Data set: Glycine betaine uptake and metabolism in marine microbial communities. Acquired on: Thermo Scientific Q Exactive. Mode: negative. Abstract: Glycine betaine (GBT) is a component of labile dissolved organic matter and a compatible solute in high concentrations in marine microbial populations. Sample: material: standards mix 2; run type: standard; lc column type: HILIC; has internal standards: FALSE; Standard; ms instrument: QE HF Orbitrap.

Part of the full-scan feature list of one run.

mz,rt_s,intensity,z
135.0303,483,8.6e5,-
60.9819,484,1.1e6,-
61.0016,484,9.5e5,-
117.0183,485,1.6e6,-
107.0352,485,1.5e6,-
106.0400,486,4.5e6,1
109.0397,486,1.1e6,-
132.0557,486,9.0e5,-
60.9831,493,1.4e6,-
292.1042,495,3.2e6,1
60.9831,499,1.3e6,-
89.0233,500,1.2e6,-
106.0400,501,3.9e6,1
107.0352,501,1.5e6,-
61.0009,501,1.3e6,-
109.0396,501,1.1e6,-
83.0239,501,9.3e5,-
132.0558,501,8.6e5,-
60.9826,511,1.3e6,-
242.0783,512,4.0e6,1
61.0004,515,1.5e6,-
248.9734,516,3.4e7,-
155.0012,518,1.8e7,1
376.0923,518,8.3e5,-
60.9832,520,1.5e6,-
93.0447,521,3.9e6,1
117.0183,521,1.1e6,-
137.0347,522,6.7e6,1
60.0080,522,2.3e6,-
150.0413,522,1.8e6,-
60.9880,525,6.7e6,-
107.0352,525,1.1e6,-
61.0007,530,1.2e6,-
61.1146,531,9.3e5,-
60.9959,532,6.7e6,-
94.9795,533,9.5e5,-
61.0004,538,1.4e6,-
132.0557,538,7.2e5,-
106.0400,539,3.8e6,-
107.0352,539,1.1e6,-
